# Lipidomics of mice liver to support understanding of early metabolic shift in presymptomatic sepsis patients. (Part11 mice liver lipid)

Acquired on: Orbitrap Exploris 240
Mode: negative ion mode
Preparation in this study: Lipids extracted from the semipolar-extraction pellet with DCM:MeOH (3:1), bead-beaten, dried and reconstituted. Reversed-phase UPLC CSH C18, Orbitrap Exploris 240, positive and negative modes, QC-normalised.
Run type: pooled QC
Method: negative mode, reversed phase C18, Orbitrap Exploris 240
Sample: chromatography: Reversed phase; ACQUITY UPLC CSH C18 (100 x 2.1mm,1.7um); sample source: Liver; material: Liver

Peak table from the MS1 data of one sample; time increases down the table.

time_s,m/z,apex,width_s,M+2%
470,815.177,5.8e5,9,-
470,808.501,3.8e5,10,-
470,852.491,2.7e5,8,-
470,998.423,2.4e5,11,-
471,1478.023,5.9e5,6,47
471,878.590,3.8e5,10,-
471,933.104,2.9e5,4,52
471,872.487,2.4e5,8,-
471,898.183,1.7e5,5,-
472,936.452,6.9e5,11,-
472,877.123,4.7e5,18,-
472,742.519,2.3e5,8,-
472,858.454,2.0e5,13,-
472,901.485,1.9e5,8,-
472,1025.161,1.8e5,3,108
472,868.465,1.5e6,10,17
472,874.482,5.6e5,11,21
472,836.475,4.0e5,10,-
472,796.466,3.2e5,12,45
472,773.533,2.4e5,9,-
472,942.469,1.7e5,10,-
474,249.978,4.5e5,3,-
474,231.932,3.9e5,5,-
474,235.926,3.1e5,3,-
474,850.561,2.9e5,3,-
474,932.104,2.7e5,2,-
474,219.845,2.3e5,5,-
474,925.441,1.8e5,2,-
474,239.949,1.7e5,9,-
474,225.897,1.7e5,4,-
474,883.433,1.6e5,8,-
474,976.132,1.6e5,3,-
474,1046.115,3.3e5,11,-
474,1066.410,1.9e5,10,-
475,1091.107,3.1e5,12,-
475,1100.132,2.5e5,10,-
476,995.198,4.8e5,14,-
476,1066.212,3.0e5,3,-
476,1004.440,2.4e5,12,-
476,994.202,1.9e5,5,-
476,1072.180,9.8e5,12,-
476,1092.103,4.1e5,16,-
478,1007.152,4.4e5,12,-
478,325.184,3.1e5,20,-
478,834.518,2.1e5,3,-
478,1055.043,1.9e5,4,-
478,310.931,1.7e5,4,-
478,1031.094,1.1e6,17,-
478,1071.179,9.7e5,12,-
478,995.127,3.6e5,10,103
478,1067.117,3.5e5,8,-
478,997.196,3.4e5,11,-
478,1044.177,3.2e5,5,-
478,982.226,3.0e5,7,-
478,1066.118,2.7e5,10,-
478,1103.051,2.3e5,4,-
478,1069.115,2.1e5,3,-
479,953.131,1.1e6,8,-
479,987.211,7.6e5,8,-
479,985.212,6.2e5,8,-
479,1066.218,4.8e5,8,-
479,951.071,4.2e5,7,-
479,1076.111,4.1e5,8,-
479,1055.111,3.7e5,5,-
479,1043.179,3.0e5,6,-
479,932.224,2.9e5,5,-
480,1034.090,9.1e5,15,-
480,1073.179,8.0e5,14,-
480,976.233,7.7e5,6,-
480,655.158,4.5e5,7,-
480,288.937,2.9e5,7,-
480,440.889,2.7e5,9,-
480,238.055,2.3e5,7,-
480,1147.096,2.2e5,6,-
480,1085.128,2.0e5,9,-
480,1032.091,1.4e6,16,-
480,1030.093,9.4e5,15,-
480,953.108,7.8e5,8,-
480,581.068,7.6e5,8,-
480,729.177,6.5e5,12,56
480,1005.152,5.2e5,9,-
480,993.200,4.5e5,11,-
480,1081.113,4.1e5,8,-
480,242.056,3.6e5,8,-
480,1013.232,3.6e5,7,-
480,957.124,3.1e5,7,-
480,1030.454,3.1e5,10,-
480,1047.116,2.9e5,8,-
480,238.305,2.7e5,5,-
480,878.504,2.7e5,9,-
480,1145.093,2.4e5,6,-
480,447.064,2.4e5,6,-
481,203.087,1.3e6,15,-
481,953.361,1.2e6,3,-
481,1065.220,9.4e5,10,-
481,986.212,8.9e5,8,-
481,1063.230,8.4e5,9,-
481,955.125,6.6e5,7,-
481,317.072,6.0e5,7,-
481,237.813,4.1e5,8,-
